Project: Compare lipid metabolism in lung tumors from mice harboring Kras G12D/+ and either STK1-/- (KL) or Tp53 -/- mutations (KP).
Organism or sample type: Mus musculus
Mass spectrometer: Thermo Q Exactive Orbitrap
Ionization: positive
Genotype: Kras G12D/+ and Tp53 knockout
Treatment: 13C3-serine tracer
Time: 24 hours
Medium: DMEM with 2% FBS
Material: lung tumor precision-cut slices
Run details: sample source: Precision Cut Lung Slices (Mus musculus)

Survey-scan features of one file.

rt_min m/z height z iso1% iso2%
10.60 720.517 3.1e6 1 41 7
10.60 817.498 1.8e6 1 47 -
10.60 843.516 1.6e6 1 53 -
10.60 795.516 5.1e6 1 48 11
10.60 836.543 4.1e6 1 46 -
10.60 826.543 3.4e6 1 47 -
10.60 647.503 3.2e6 1 44 8
10.60 939.617 2.9e6 1 58 21
10.60 819.517 1.4e6 1 54 -
10.60 831.498 1.0e6 1 36 -
10.60 841.498 5.7e5 1 43 -
10.62 561.487 1.1e6 1 35 -
10.63 809.517 4.0e6 1 45 12
10.63 897.570 1.5e6 1 57 21
10.65 793.498 3.4e6 1 49 -
10.65 711.495 3.0e6 1 36 9
10.65 729.506 2.5e6 1 45 10
10.65 747.516 2.4e6 1 44 10
10.66 926.574 1.8e6 1 62 -
10.67 1513.992 6.3e5 1 66 64
10.67 989.632 6.1e5 1 71 42
10.67 904.582 5.7e5 - - -
10.67 743.482 3.7e6 1 43 -
10.67 1492.010 9.1e5 1 84 40
10.69 1463.976 8.5e5 1 92 51
10.70 822.563 1.1e6 1 53 -
10.70 1430.835 9.5e5 1 65 37
10.71 838.558 5.7e6 1 54 13
10.71 948.800 5.0e6 1 62 -
10.71 608.464 4.6e6 1 35 6
10.71 905.513 3.8e6 1 48 18
10.71 821.532 3.7e6 1 54 13
10.71 785.510 3.6e6 1 47 -
10.71 1441.994 3.6e6 1 64 37
10.71 664.490 3.6e6 1 36 8
10.71 854.538 2.5e6 1 46 -
10.71 1604.025 2.5e6 1 82 48
10.71 951.810 2.3e6 1 50 -
10.71 750.506 2.0e6 1 51 -
10.71 778.522 1.8e6 - - -
10.71 1171.763 1.5e6 - - -
10.71 802.594 6.8e5 - - -
10.71 782.569 6.3e5 1 72 -
10.71 1621.051 5.8e5 1 81 61
10.72 1766.057 2.3e6 1 107 62
10.72 587.503 1.2e6 1 54 -
10.72 776.542 7.1e5 1 40 -
10.72 1396.979 6.1e5 1 85 62
10.72 569.218 6.0e5 - - -
10.72 1783.084 5.5e5 1 124 87
10.73 750.563 5.9e6 1 45 12
10.73 929.575 2.5e6 1 52 -
10.73 1580.025 1.1e6 - - -
10.73 699.543 5.8e5 - - -
10.74 911.585 1.0e6 1 59 51
10.74 1556.026 1.0e6 1 91 41
10.74 706.537 6.3e5 - - -
10.74 1737.092 5.5e5 1 72 -
10.74 746.532 3.7e6 1 45 -
10.74 602.512 2.4e6 - - -
10.74 555.292 1.5e6 1 32 -
10.74 814.559 1.2e6 1 46 -
10.75 1694.058 3.8e6 1 81 55
10.75 1742.057 2.6e6 1 96 55
10.75 755.521 2.2e6 1 58 -
10.75 779.522 2.2e6 1 28 -
10.75 688.490 2.0e6 1 34 -
10.75 634.480 1.9e6 1 44 -
10.75 1670.057 1.7e6 1 103 58
10.75 1319.233 1.2e6 - - -
10.75 797.532 1.1e6 - - -
10.75 1183.762 8.9e5 - - -
10.75 1581.029 8.2e5 - - -
10.75 1759.084 7.7e5 1 101 80
10.75 979.590 5.6e5 1 65 -
10.76 1718.057 4.2e6 1 91 53
10.76 737.509 2.7e6 - - -
10.76 1209.779 2.2e6 - - -
10.76 773.532 2.0e6 1 45 -
10.76 774.563 1.9e6 1 44 -
10.76 1211.791 1.4e6 - - -
10.76 1735.084 1.1e6 1 102 -
10.76 767.595 6.9e5 1 69 -
10.76 1150.782 6.5e5 - - -
10.76 899.789 6.3e5 - - -
10.76 841.521 5.8e5 - - -
10.77 881.514 3.4e6 1 41 -
10.77 857.514 2.7e6 1 47 -
10.77 1184.769 2.6e6 - - -
10.77 862.540 2.4e6 1 16 -
10.77 889.579 1.8e6 1 49 25
10.77 1711.084 1.1e6 1 78 -
10.77 804.539 1.1e6 - - -
10.77 1173.776 1.0e6 1 57 -
10.77 865.580 9.4e5 1 56 -
10.77 1198.782 9.1e5 - - -
10.77 728.511 8.3e5 - - -
10.77 791.563 7.1e5 - - -
10.77 603.292 6.4e5 - - -
10.77 1321.240 6.4e5 - - -
